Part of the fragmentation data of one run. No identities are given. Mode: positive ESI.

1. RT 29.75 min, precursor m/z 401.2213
M/Z = 149.1563; 191.1705; 217.1375; 221.2713; 233.2709; 257.1982; 289.2440; 311.3098; 312.2866; 345.1709; 346.1867; 355.2781; 356.2945; 365.3118; 383.3505; 384.3368
Rel. Int. = 25; 26; 27; 20; 44; 31; 24; 253; 109; 999; 95; 52; 28; 71; 459; 46

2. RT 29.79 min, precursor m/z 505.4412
M/Z = 239.1420; 281.2147; 311.3186; 351.3509; 393.3683; 394.3509; 469.5607; 487.4535; 488.3958; 490.5256; 496.9149; 497.5931
Rel. Int. = 38; 270; 21; 46; 999; 27; 24; 248; 138; 21; 112; 26

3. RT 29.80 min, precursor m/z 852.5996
M/Z = 111.0435; 171.1373; 199.1685; 227.1996; 255.2308
Rel. Int. = 21; 146; 982; 999; 158

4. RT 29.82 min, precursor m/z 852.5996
M/Z = 199.1183; 227.1622; 255.2362; 397.3638; 459.3218; 487.2905; 667.7728; 834.9686; 835.6591
Rel. Int. = 579; 999; 204; 22; 51; 46; 26; 60; 369

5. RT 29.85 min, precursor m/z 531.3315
M/Z = 269.2518; 283.1215; 418.3023; 419.2533; 473.4170; 474.4593; 475.3044; 485.5562; 512.6763; 513.4635; 514.4764; 522.8400
Rel. Int. = 21; 21; 32; 82; 87; 112; 999; 26; 31; 262; 89; 28

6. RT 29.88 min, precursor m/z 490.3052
M/Z = 97.0650; 109.1002; 120.8970; 195.1367; 206.1578; 233.1535; 234.1557; 238.9050; 251.1603; 252.1673; 253.1684; 283.2676; 309.2772; 321.1226; 322.1263; 377.1861; 378.1891; 380.7053; 402.1195; 434.2509
Rel. Int. = 47; 39; 34; 38; 46; 66; 109; 31; 57; 52; 67; 36; 631; 128; 141; 404; 999; 35; 33; 297

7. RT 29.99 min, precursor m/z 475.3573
M/Z = 109.1007; 123.1164; 137.1321; 149.1319; 151.1476; 167.1422; 195.1370; 196.1405; 306.0953; 325.3086; 326.3116; 332.1927; 361.1525; 362.1577; 363.1606; 417.2178; 418.2202; 419.2232; 458.3326; 475.3624
Rel. Int. = 51; 23; 21; 21; 48; 20; 614; 417; 21; 127; 75; 48; 21; 156; 276; 27; 288; 999; 38; 83

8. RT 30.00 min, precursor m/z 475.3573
M/Z = 418.3163; 419.2596; 457.5220; 458.3784
Rel. Int. = 90; 354; 140; 999

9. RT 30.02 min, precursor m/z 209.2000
M/Z = 125.1512; 135.1717; 148.9917; 153.1472; 165.1911; 167.0125; 191.0812; 192.0294
Rel. Int. = 29; 51; 846; 85; 25; 523; 999; 27

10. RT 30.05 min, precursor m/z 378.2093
M/Z = 85.1187; 91.0639; 97.0855; 99.0795; 111.0913; 115.0624; 123.0168; 124.0713; 192.2342; 237.2551; 248.2023; 265.2859; 294.2704; 308.2768; 318.3156; 321.2700; 322.1879; 342.3676; 350.3590; 360.3461; 361.2545; 363.2932
Rel. Int. = 75; 69; 114; 133; 80; 165; 131; 63; 69; 70; 157; 87; 94; 145; 142; 187; 351; 75; 69; 999; 967; 54

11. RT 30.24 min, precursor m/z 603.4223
M/Z = 227.1953; 228.2014; 255.1998; 265.2399; 340.6785; 341.3265; 384.8642; 406.9012; 491.4911; 545.3642; 585.5290; 586.3982; 594.8478
Rel. Int. = 999; 98; 39; 61; 21; 30; 28; 36; 20; 38; 96; 50; 21

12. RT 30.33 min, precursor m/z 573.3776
M/Z = 265.1361; 286.3385; 287.3110; 419.2478; 425.3458; 429.2992; 433.3824; 443.4392; 447.4578; 461.3955; 475.5612; 485.5280; 497.5581; 513.3729; 515.5148; 517.2966; 526.3891; 537.4397; 554.6003; 555.4150; 556.3881; 564.5636
Rel. Int. = 24; 78; 97; 31; 24; 23; 21; 23; 22; 152; 23; 50; 22; 30; 98; 85; 24; 62; 87; 999; 124; 56

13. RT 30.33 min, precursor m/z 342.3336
M/Z = 95.0849; 96.0882; 97.1005; 98.1037; 103.0744; 109.1006; 110.1040; 111.1160; 118.0861; 123.1165; 124.1206; 268.2721; 270.3147; 282.3148; 285.2787; 286.2802; 296.3309; 298.3092; 300.3247; 312.3244; 314.3405; 324.3246
Rel. Int. = 119; 64; 144; 33; 36; 108; 48; 59; 41; 71; 41; 52; 43; 206; 32; 183; 75; 93; 276; 84; 999; 946

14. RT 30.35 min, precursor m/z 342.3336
M/Z = 95.1277; 96.1007; 109.1290; 110.1479; 123.1344; 268.2885; 282.3226; 297.3700; 298.2784; 324.3466; 325.3317
Rel. Int. = 34; 21; 28; 21; 27; 84; 81; 25; 38; 999; 102

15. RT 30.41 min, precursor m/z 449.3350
M/Z = 109.1232; 123.1299; 137.1552; 149.1279; 183.1777; 239.2113; 291.3282; 307.3007; 309.3487; 321.2915; 323.3096; 347.2866; 351.4020; 373.3507; 375.3773; 389.4200; 391.4042; 393.1364; 403.2308; 413.4487; 431.3853; 432.4147
Rel. Int. = 44; 75; 34; 25; 24; 23; 25; 24; 29; 30; 23; 27; 25; 32; 49; 113; 112; 154; 36; 95; 999; 67

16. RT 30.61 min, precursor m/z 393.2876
M/Z = 71.0473; 109.1480; 113.0842; 114.1292; 123.1445; 137.1653; 149.0087; 150.0267; 151.0717; 167.0050; 168.0750; 169.1335; 193.1884; 262.1504; 263.2120; 279.2306; 280.1583; 281.1480; 335.3523; 357.3840; 375.3457; 376.2999
Rel. Int. = 154; 149; 315; 196; 124; 91; 677; 589; 517; 154; 121; 99; 72; 124; 130; 144; 575; 879; 419; 125; 999; 539

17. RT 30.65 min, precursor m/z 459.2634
M/Z = 291.0766; 347.1391; 402.2254; 403.1984; 403.2390; 459.2586
Rel. Int. = 66; 433; 122; 999; 261; 146

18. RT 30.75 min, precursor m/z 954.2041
M/Z = 340.0631; 552.3346; 580.1644; 598.1741; 937.0134
Rel. Int. = 108; 36; 999; 438; 106

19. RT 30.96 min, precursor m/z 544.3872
M/Z = 227.1821; 299.2059; 390.3618; 391.1357; 413.3419; 431.4659; 432.3636; 439.4583; 457.3867; 481.5070; 484.4099; 485.3844; 487.3861; 488.2974; 489.1290; 498.5079; 499.4077; 508.5891; 509.5052; 525.5897; 526.4610; 527.3891
Rel. Int. = 83; 70; 52; 50; 77; 185; 52; 276; 630; 95; 64; 85; 227; 999; 108; 81; 115; 100; 84; 132; 787; 385

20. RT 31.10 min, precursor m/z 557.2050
M/Z = 183.2084; 340.0438; 455.3127; 475.0647; 483.3559; 499.4161; 500.5868; 501.4110; 521.4640; 522.4149; 529.3596; 538.5343; 539.9481; 540.6046; 548.8172
Rel. Int. = 53; 66; 27; 20; 31; 39; 39; 80; 31; 48; 21; 78; 999; 42; 60

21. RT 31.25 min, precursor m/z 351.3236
M/Z = 95.0847; 97.1004; 109.1004; 111.1162; 113.0589; 121.1004; 123.0799; 123.1161; 137.0954; 137.1318; 141.0904; 149.1315; 151.1472; 155.1060; 165.1265; 165.1629; 179.1425; 179.1790; 183.1372; 207.1734; 333.3130; 351.3192
Rel. Int. = 632; 454; 903; 366; 737; 212; 218; 946; 316; 951; 334; 196; 404; 491; 278; 273; 194; 215; 571; 191; 345; 999

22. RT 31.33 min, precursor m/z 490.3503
M/Z = 97.0642; 109.1007; 123.1167; 135.0796; 149.0960; 178.0930; 205.1562; 206.1615; 233.1520; 234.1561; 235.1584; 251.1609; 252.1664; 253.1709; 265.0608; 283.2624; 309.2779; 321.1235; 322.1263; 377.1858; 378.1889; 434.2513
Rel. Int. = 30; 32; 45; 57; 27; 29; 44; 53; 46; 117; 75; 30; 101; 48; 29; 29; 71; 158; 230; 374; 999; 240

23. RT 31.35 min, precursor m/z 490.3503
M/Z = 151.1241; 273.0800; 329.2786; 378.2511; 433.3556; 434.2923; 455.2365; 473.3470; 474.0294
Rel. Int. = 20; 26; 31; 30; 86; 507; 60; 999; 28

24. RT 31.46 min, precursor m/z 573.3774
M/Z = 253.1060; 303.2148; 387.3361; 419.4213; 426.4444; 433.2586; 443.3448; 461.4849; 485.5291; 489.5917; 499.4760; 510.6078; 513.4169; 515.5681; 517.2446; 527.4242; 528.4568; 529.3647; 537.6207; 554.5944; 555.4919; 556.3971
Rel. Int. = 32; 22; 29; 26; 25; 31; 26; 186; 26; 30; 37; 25; 45; 111; 91; 30; 41; 26; 35; 73; 999; 59

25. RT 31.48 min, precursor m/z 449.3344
M/Z = 109.1374; 123.0992; 137.1816; 149.0532; 151.1829; 165.2127; 291.2635; 305.3342; 335.2596; 373.4226; 375.2915; 376.2778; 389.4457; 391.4248; 392.2932; 393.3112; 403.4846; 405.4899; 417.4217; 421.4638; 431.3919; 432.3752
Rel. Int. = 45; 56; 37; 31; 42; 57; 46; 31; 33; 28; 64; 30; 130; 134; 38; 90; 68; 32; 28; 36; 999; 60

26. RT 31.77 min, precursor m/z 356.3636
M/Z = 244.1918; 268.2159; 295.2645; 296.2967; 299.3120; 300.3275; 301.1739; 310.3400; 311.2271; 321.3638; 324.2672; 328.3219; 338.3446; 339.3708
Rel. Int. = 23; 43; 123; 106; 47; 115; 38; 121; 32; 20; 74; 57; 999; 173

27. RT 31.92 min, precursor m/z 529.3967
M/Z = 211.0507; 267.1133; 361.1540; 417.2167; 473.2791
Rel. Int. = 87; 183; 78; 999; 986

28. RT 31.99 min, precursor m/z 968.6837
M/Z = 227.1272; 255.2574; 359.3650; 487.3560; 531.3146; 594.2944; 595.3062; 612.2852; 950.5969; 951.6953
Rel. Int. = 999; 45; 35; 43; 25; 124; 29; 65; 27; 175

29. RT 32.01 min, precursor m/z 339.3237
M/Z = 93.0687; 95.0847; 97.1004; 99.0796; 107.0848; 109.1004; 111.1162; 113.0953; 121.1004; 123.1161; 135.1162; 137.1316; 141.1266; 149.1316; 151.1473; 163.1476; 177.1627; 256.2620; 257.2654; 283.1687; 303.3036; 321.3127
Rel. Int. = 81; 999; 535; 94; 166; 762; 345; 122; 361; 481; 365; 244; 96; 216; 120; 124; 83; 474; 174; 86; 206; 192

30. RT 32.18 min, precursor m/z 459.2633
M/Z = 403.1980; 441.3590; 442.3480
Rel. Int. = 999; 66; 21

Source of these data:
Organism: Homo sapiens
Mass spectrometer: LTQ Orbitrap Velos
Preparation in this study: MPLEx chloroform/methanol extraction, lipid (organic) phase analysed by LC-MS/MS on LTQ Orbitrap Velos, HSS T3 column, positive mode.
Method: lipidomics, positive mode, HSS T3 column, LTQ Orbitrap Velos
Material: primary human microvascular endothelial cells
Treatment: mock infection
Extract: MPLEx chloroform phase (lipids)
Time: 12 h
Study: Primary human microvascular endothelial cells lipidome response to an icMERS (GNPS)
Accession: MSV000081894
